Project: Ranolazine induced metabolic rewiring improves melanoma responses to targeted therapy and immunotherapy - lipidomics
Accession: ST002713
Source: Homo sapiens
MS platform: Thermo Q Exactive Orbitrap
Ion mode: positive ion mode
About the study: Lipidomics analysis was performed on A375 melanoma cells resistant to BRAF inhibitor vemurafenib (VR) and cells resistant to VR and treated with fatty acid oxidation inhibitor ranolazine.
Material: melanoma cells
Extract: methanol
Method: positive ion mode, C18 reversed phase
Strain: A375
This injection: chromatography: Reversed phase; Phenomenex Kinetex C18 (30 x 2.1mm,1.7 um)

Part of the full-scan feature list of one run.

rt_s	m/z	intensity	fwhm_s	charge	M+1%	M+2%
140	507.3287	4.7e4	15	-	-	-
140	540.4985	4.6e4	8	-	-	-
140	577.3347	4.0e4	9	-	-	-
141	368.4256	2.8e5	13	1	25	-
141	458.4206	1.6e5	10	-	-	-
141	421.2547	1.5e5	55	-	-	-
141	431.2757	8.8e4	48	-	-	-
141	559.3611	8.1e4	14	-	-	-
141	375.2128	6.2e4	42	-	-	-
141	311.1471	6.2e4	28	-	-	-
141	521.3444	5.9e4	47	-	-	-
141	345.2025	4.5e4	15	-	-	-
142	673.5275	2.8e5	5	-	-	-
142	385.2946	2.7e5	6	-	-	-
142	702.2136	2.6e5	4	1	63	-
142	900.5605	2.3e5	5	-	-	-
142	623.5037	2.2e5	6	1	35	-
142	728.5089	2.1e5	5	-	-	-
142	743.2406	1.6e5	4	-	-	-
142	466.2758	1.6e5	18	-	-	-
142	399.3474	1.2e5	19	-	-	-
142	489.2814	1.2e5	48	-	-	-
142	505.3128	1.1e5	52	-	-	-
142	421.3285	9.5e4	5	-	-	-
142	489.3175	7.0e4	47	-	-	-
142	591.3508	6.9e4	46	-	-	-
142	363.2894	5.7e4	6	-	-	-
142	139.0948	5.7e4	24	-	-	-
142	239.1490	5.6e4	23	-	-	-
142	487.2661	5.5e4	11	-	-	-
142	432.2962	4.7e4	17	-	-	-
142	476.3058	4.6e4	14	-	-	-
143	437.4357	1.9e5	12	-	-	-
143	950.6351	1.5e5	4	-	-	-
143	477.2814	9.8e4	51	-	-	-
143	415.2441	8.1e4	24	-	-	-
143	495.4891	7.4e4	8	-	-	-
143	487.3020	6.7e4	48	-	-	-
143	435.4201	6.2e4	12	-	-	-
143	459.3065	6.1e4	48	-	-	-
143	235.1695	5.4e4	34	-	-	-
143	551.3200	5.0e4	8	-	-	-
143	418.2795	4.9e4	18	-	-	-
145	808.5119	1.7e5	8	1	69	-
145	321.3154	8.9e4	8	-	-	-
145	573.4887	7.1e4	9	-	-	-
145	454.4619	6.7e4	9	-	-	-
145	419.2753	6.3e4	48	-	-	-
145	132.1332	5.1e4	8	-	-	-
145	444.2956	5.0e4	9	-	-	-
145	401.2643	4.9e4	14	-	-	-
146	339.2897	2.9e5	12	1	20	-
146	417.2598	1.2e5	66	-	-	-
146	676.4895	7.9e4	9	-	-	-
146	361.2329	4.8e4	17	-	-	-
146	402.2853	4.7e4	8	-	-	-
147	878.5748	3.3e5	6	1	51	-
147	883.5327	1.1e5	9	-	-	-
147	132.1433	6.3e4	23	-	-	-
149	419.3157	3.2e5	10	1	29	-
149	810.5283	3.1e5	9	1	50	-
149	748.5132	3.1e5	5	-	-	-
149	563.5032	2.1e5	6	-	-	-
149	861.5475	1.6e5	6	1	57	-
149	687.5443	1.2e5	5	-	-	-
149	822.5279	1.2e5	6	-	-	-
149	501.3559	9.3e4	5	-	-	-
150	722.5336	2.0e5	6	-	-	-
150	589.5189	1.9e5	5	-	-	-
150	726.5057	1.7e5	18	1	47	-
150	664.4914	1.2e5	6	-	-	-
150	623.5723	9.4e4	11	-	-	-
150	139.1231	7.0e4	46	-	-	-
150	446.3114	6.4e4	15	-	-	-
151	551.5035	2.9e5	8	-	-	-
151	690.5065	2.5e5	6	-	-	-
151	784.5113	2.4e5	4	-	-	-
151	824.5437	1.7e5	5	-	-	-
151	405.2596	7.8e4	69	-	-	-
152	928.5909	3.2e5	8	1	44	-
152	651.5349	3.1e5	9	1	47	-
152	863.5638	3.1e5	6	1	57	-
152	647.3925	1.9e5	9	1	44	-
152	771.5129	1.7e5	6	-	-	-
152	615.5345	8.2e4	8	-	-	-
152	501.3183	6.8e4	48	-	-	-
152	460.2910	5.8e4	14	-	-	-
152	515.3337	5.6e4	44	-	-	-
152	388.2695	5.0e4	23	-	-	-
152	197.1538	4.9e4	13	-	-	-
152	387.2489	4.9e4	22	-	-	-
154	519.3682	3.0e5	9	1	30	-
154	663.3655	2.3e5	8	-	-	-
154	413.3261	1.7e5	8	-	-	-
154	533.3443	1.1e5	49	-	-	-
154	433.3312	9.3e4	8	-	-	-
154	239.1281	8.1e4	66	-	-	-
154	187.1444	7.6e4	135	-	-	-
154	443.2760	6.3e4	24	-	-	-
154	1299.8253	6.0e4	6	-	-	-
154	561.3392	5.7e4	19	-	-	-
155	748.5482	3.0e5	9	-	-	-
155	913.5787	2.7e5	5	-	-	-
155	340.3576	1.9e5	4	-	-	-
155	678.5581	1.8e5	8	-	-	-
155	461.2864	1.4e5	52	-	-	-
155	1283.8299	1.4e5	8	-	-	-
155	860.5392	1.2e5	10	-	-	-
155	589.3697	6.4e4	11	-	-	-
155	457.2920	6.3e4	13	-	-	-
155	573.3389	6.2e4	22	-	-	-
155	837.5922	6.1e4	6	-	-	-
156	812.5905	2.3e5	14	-	-	-
156	219.1744	1.7e5	5	-	-	-
156	774.5657	1.3e5	14	-	-	-
156	537.5369	1.3e5	8	-	-	-
156	519.3279	1.1e5	51	-	-	-
156	892.5883	8.2e4	9	-	-	-
156	575.3555	7.4e4	49	-	-	-
156	445.2913	7.0e4	68	-	-	-
156	429.2601	6.8e4	28	-	-	-
157	647.4219	1.2e5	10	-	-	-
159	505.4003	2.4e5	9	1	32	-
159	847.6531	2.3e5	11	1	62	-
159	824.5804	1.9e5	5	-	-	-
159	915.5933	1.7e5	9	-	-	-
159	707.4557	1.5e5	5	-	-	-
159	865.5792	1.4e5	6	-	-	-
159	665.6197	9.4e4	5	-	-	-
160	861.6673	2.9e5	10	1	50	-
160	888.6213	2.8e5	6	-	-	-
160	887.6843	2.2e5	10	1	51	-
160	866.5874	2.0e5	10	-	-	-
160	1487.0830	1.9e5	6	-	-	-
160	688.5263	1.3e5	9	-	-	-
163	462.1464	2.9e5	10	-	-	-
163	679.4492	2.9e5	6	-	-	-
163	711.4943	2.7e5	6	-	-	-
163	445.1198	2.7e5	10	-	-	-
163	826.6010	1.4e5	13	-	-	-
163	657.2348	1.1e5	13	-	-	-
164	923.6849	3.1e5	8	-	-	-
164	899.6834	2.8e5	6	1	58	-
164	714.5069	2.5e5	8	1	56	-
164	835.6532	2.4e5	8	-	-	-
164	752.5603	1.8e5	4	-	-	-
164	649.4007	1.7e5	8	-	-	-
164	937.6997	1.6e5	6	1	53	-
164	913.7002	1.6e5	9	-	-	-
164	1497.0874	1.3e5	5	-	-	-
164	879.6401	9.8e4	5	-	-	-
164	283.1540	9.6e4	56	-	-	-
164	332.3311	7.4e4	25	-	-	-
164	265.1436	6.7e4	79	-	-	-
165	778.5741	2.1e5	5	-	-	-
165	189.6397	1.9e5	7	-	-	-
165	939.7135	1.7e5	5	-	-	-
165	796.5264	1.6e5	5	-	-	-
165	139.1118	7.6e4	74	-	-	-
165	213.1123	7.1e4	57	-	-	-
165	175.1117	6.5e4	10	-	-	-
166	925.6982	2.8e5	7	-	-	-
166	854.6331	1.7e5	5	-	-	-
166	538.5553	9.1e4	10	-	-	-
168	884.6142	2.9e5	9	-	-	-
168	849.6297	1.4e5	5	-	-	-
169	824.6275	3.2e5	6	-	-	-
169	1441.0963	2.9e5	9	-	-	-
169	1476.1271	2.3e5	7	1	74	-
169	601.5190	1.3e5	5	-	-	-
169	185.0767	1.2e5	24	-	-	-
169	698.5119	1.1e5	9	-	-	-
169	536.5042	9.2e4	5	-	-	-
170	826.6425	1.7e5	7	-	-	-
171	1482.0750	2.8e5	6	-	-	-
171	757.6229	2.5e5	7	-	-	-
171	746.5125	1.9e5	9	-	-	-
171	190.3944	1.9e5	6	-	-	-
171	1458.0852	1.7e5	7	-	-	-
171	184.0697	1.4e5	25	-	-	-
171	856.6537	1.1e5	10	-	-	-
171	624.2353	1.0e5	10	-	-	-
171	805.5906	8.4e4	6	-	-	-
173	783.6350	1.9e5	5	-	-	-
173	886.6277	1.4e5	10	-	-	-
173	390.2763	1.4e5	11	-	-	-
173	773.5285	1.3e5	10	-	-	-
173	196.1334	8.8e4	88	-	-	-
173	583.5111	8.6e4	7	-	-	-
174	807.6072	3.3e5	7	-	-	-
174	627.5341	3.1e5	6	-	-	-
174	803.6484	2.3e5	9	-	-	-
174	861.7014	1.3e5	15	-	-	-
174	849.7056	1.2e5	5	-	-	-
174	651.5344	1.2e5	6	-	-	-
175	858.6653	3.3e5	10	-	-	-
175	227.2007	1.0e5	157	-	-	-
176	863.7184	2.8e5	11	1	51	-
176	1487.1178	2.3e5	11	-	-	-
176	893.7264	2.1e5	12	-	-	-
177	364.2610	3.1e5	9	-	-	-
177	876.6535	2.6e5	7	1	34	-
177	1489.1374	2.3e5	7	1	95	-
177	800.5565	2.2e5	14	1	63	-
177	888.6481	2.1e5	10	-	-	-
177	561.5243	1.6e5	7	-	-	-
179	354.2850	3.3e5	20	-	-	-
179	1498.1176	3.3e5	10	1	67	-
179	896.6795	2.1e5	10	1	58	-
179	855.6766	2.0e5	9	-	-	-
179	779.6477	1.8e5	7	-	-	-
179	540.5357	1.8e5	9	-	-	-
179	624.6415	1.6e5	6	-	-	-
179	399.3470	1.5e5	19	-	-	-
179	582.5095	1.2e5	5	-	-	-
179	1471.0910	1.1e5	7	-	-	-
179	920.7528	9.4e4	6	-	-	-
179	889.7368	8.9e4	7	-	-	-
180	834.6651	3.2e5	9	-	-	-
180	1108.7722	2.9e5	6	-	-	-
180	810.6342	2.8e5	7	-	-	-
180	608.5257	2.0e5	7	-	-	-
180	881.6895	1.6e5	7	-	-	-
180	559.5147	1.3e5	7	-	-	-
180	791.5739	1.1e5	9	-	-	-
181	658.5407	3.1e5	10	-	-	-
181	860.6847	2.6e5	4	-	-	-
181	878.6677	1.6e5	14	1	59	-
181	898.6968	1.5e5	5	-	-	-
182	634.5402	3.3e5	7	1	39	-
182	831.6781	2.5e5	7	-	-	-
182	1122.7859	2.5e5	10	-	-	-
182	311.2581	1.8e5	14	-	-	-
182	684.5563	1.6e5	7	-	-	-
182	389.3050	1.2e5	21	-	-	-
182	209.1536	7.8e4	11	-	-	-
184	874.6992	3.1e5	5	-	-	-
184	854.6697	2.7e5	12	-	-	-
184	880.6865	2.2e5	10	-	-	-
184	589.5539	1.1e5	6	-	-	-
185	282.2789	1.7e5	16	-	-	-
185	916.6792	1.6e5	7	-	-	-
185	685.2057	1.3e5	6	-	-	-
185	264.2683	1.1e5	9	-	-	-
186	792.6713	2.2e5	9	-	-	-
186	737.5030	8.4e4	6	-	-	-
187	617.5123	2.8e5	5	-	-	-
187	918.6936	2.5e5	8	-	-	-
187	285.2424	1.3e5	14	-	-	-
187	461.2867	1.1e5	17	-	-	-
189	798.6813	2.9e5	4	-	-	-
189	620.5979	2.9e5	5	-	-	-
189	361.2738	2.3e5	9	-	-	-
189	644.5622	1.9e5	6	-	-	-
189	832.6201	1.6e5	6	-	-	-
189	387.2896	1.5e5	20	-	-	-
189	882.7013	1.2e5	9	-	-	-
190	600.5566	2.5e5	5	-	-	-
190	876.6854	2.3e5	9	-	-	-
190	646.5777	1.8e5	8	-	-	-
190	630.5546	1.6e5	10	-	-	-
190	1440.9938	1.5e5	8	-	-	-
190	337.2738	1.2e5	18	-	-	-
191	1416.9920	3.0e5	6	1	81	-
191	790.6693	2.8e5	5	-	-	-
191	854.6992	2.8e5	6	-	-	-
191	920.7101	2.7e5	5	-	-	-
191	547.4729	2.1e5	6	-	-	-
191	652.5884	1.7e5	6	-	-	-
192	681.6030	2.3e5	5	-	-	-
192	1451.9938	2.2e5	5	1	99	-
192	419.3159	8.3e4	54	-	-	-
194	786.6338	2.5e5	9	-	-	-
194	598.5777	2.5e5	5	-	-	-
194	631.5668	1.9e5	8	-	-	-
194	1401.9800	1.8e5	5	-	-	-
194	587.5055	1.7e5	6	-	-	-
194	625.5202	1.6e5	6	-	-	-
194	672.5926	1.5e5	5	-	-	-
194	780.5643	1.4e5	13	-	-	-
195	1377.9815	2.7e5	5	-	-	-
195	843.7298	2.2e5	10	-	-	-
195	1497.0522	1.7e5	5	-	-	-
195	1442.0032	1.6e5	12	-	-	-
196	1403.9953	3.0e5	6	-	-	-
196	922.7240	1.4e5	8	-	-	-
196	906.7317	8.7e4	5	-	-	-
198	676.6612	3.1e5	5	-	-	-
198	1461.0549	3.0e5	9	1	72	70
198	565.5566	2.9e5	5	-	-	-
198	668.6193	2.1e5	4	-	-	-
198	1499.0658	1.5e5	5	-	-	-
198	264.2685	1.2e5	8	-	-	-
198	151.1120	9.0e4	96	-	-	-
198	399.3475	8.7e4	16	-	-	-
198	491.2972	7.5e4	6	-	-	-
198	706.7460	7.1e4	5	-	-	-
198	309.2064	6.9e4	91	-	-	-
200	646.6508	1.3e5	4	-	-	-
201	678.6768	1.5e5	5	-	-	-
201	132.1436	5.6e4	13	-	-	-
203	359.3162	6.0e4	10	-	-	-
205	724.6826	1.8e5	5	-	-	-
205	698.6664	1.5e5	5	-	-	-
205	663.6291	1.0e5	5	-	-	-
209	863.6923	2.4e5	6	1	65	-
209	197.0813	1.2e5	7	-	-	-
209	399.2387	4.3e4	7	-	-	-
209	165.1278	3.4e4	5	-	-	-
211	288.1811	5.2e4	13	-	-	-
212	870.7545	3.1e5	6	1	62	-
212	920.7701	2.4e5	6	-	-	-
212	794.7230	2.4e5	5	1	56	-
212	844.7398	1.5e5	5	-	-	-
213	383.3312	2.3e5	22	-	-	-
213	478.3172	2.1e5	106	-	-	-
213	808.7383	1.8e5	5	-	-	-
213	195.1383	1.6e5	116	-	-	-
213	243.1231	1.0e5	94	-	-	-
213	299.1494	9.2e4	90	-	-	-
214	834.7550	3.2e5	5	-	-	-
214	247.2422	3.1e5	10	-	-	-
214	436.2699	3.1e5	85	-	-	-
214	757.6596	2.8e5	5	-	-	-
214	484.2702	2.5e5	90	-	-	-
214	974.8152	2.3e5	5	-	-	-
214	197.2015	2.0e5	104	-	-	-
214	251.1645	1.8e5	101	-	-	-
214	267.1594	1.8e5	106	-	-	-
214	478.3896	1.6e5	32	-	-	-
214	157.0862	1.6e5	110	-	-	-
214	215.1282	1.6e5	105	-	-	-
214	392.2284	1.6e5	107	-	-	-
214	193.1226	1.5e5	111	-	-	-
214	341.1964	1.5e5	104	-	-	-
214	197.1175	1.5e5	116	-	-	-
214	549.4885	1.4e5	6	-	-	-
214	131.1627	1.3e5	104	-	-	-
214	325.2014	1.2e5	101	-	-	-
214	139.1119	1.2e5	107	-	-	-
214	241.1437	1.2e5	101	-	-	-
214	301.1650	1.1e5	97	-	-	-
214	390.2125	1.1e5	94	-	-	-
214	418.2442	1.0e5	92	-	-	-
214	181.0862	1.0e5	94	-	-	-
214	313.1651	1.0e5	91	-	-	-
214	502.3377	9.5e4	21	-	-	-
214	332.1707	9.4e4	87	-	-	-
214	357.1914	9.2e4	90	-	-	-
214	311.2948	9.2e4	94	-	-	-
214	404.2281	9.2e4	86	-	-	-
214	724.5275	9.1e4	18	-	-	-
214	404.2648	8.9e4	32	-	-	-
214	339.1809	8.8e4	87	-	-	-
214	416.2647	8.6e4	79	-	-	-
214	302.1968	8.5e4	17	-	-	-
214	790.5627	8.4e4	12	-	-	-
214	315.1808	8.4e4	91	-	-	-
214	131.1182	8.1e4	94	-	-	-
214	460.2909	8.1e4	83	-	-	-
214	532.3491	8.0e4	32	-	-	-
214	526.3182	7.6e4	86	-	-	-
214	149.0964	7.4e4	88	-	-	-
214	249.1488	7.1e4	88	-	-	-
214	332.2071	6.9e4	87	-	-	-
214	383.2434	6.9e4	83	-	-	-
214	165.1639	6.9e4	10	-	-	-
214	355.2848	6.5e4	16	-	-	-
214	351.2170	6.0e4	86	-	-	-
216	203.1797	2.7e5	10	-	-	-
216	139.0755	2.3e5	106	-	-	-
216	1365.2175	2.3e5	5	-	-	-
216	976.8308	2.3e5	5	-	-	-
216	179.1069	2.0e5	110	-	-	-
216	201.1639	2.0e5	10	-	-	-
216	336.2020	1.8e5	104	-	-	-
216	217.1953	1.8e5	10	-	-	-
216	196.1335	1.7e5	104	-	-	-
216	261.2578	1.5e5	8	-	-	-
216	245.2265	1.4e5	9	-	-	-
216	731.6523	1.3e5	5	-	-	-
216	163.1482	1.3e5	11	-	-	-
216	213.1124	1.2e5	105	-	-	-
216	223.1332	1.2e5	101	-	-	-
216	145.1013	1.2e5	11	-	-	-
216	205.1953	1.2e5	10	-	-	-
216	269.1751	1.1e5	100	-	-	-
216	135.0840	1.1e5	101	-	-	-
216	432.2960	1.1e5	75	-	-	-
216	504.3540	1.1e5	19	-	-	-
216	177.1277	1.0e5	105	-	-	-
216	163.1120	9.4e4	92	-	-	-
216	225.1488	9.2e4	100	-	-	-
216	704.5811	9.2e4	26	-	-	-
216	474.3437	9.0e4	17	-	-	-
216	460.3276	8.8e4	36	-	-	-
216	191.1796	8.2e4	21	-	-	-
216	207.1383	8.2e4	92	-	-	-
216	488.3226	7.8e4	44	-	-	-
216	434.2390	7.3e4	87	-	-	-
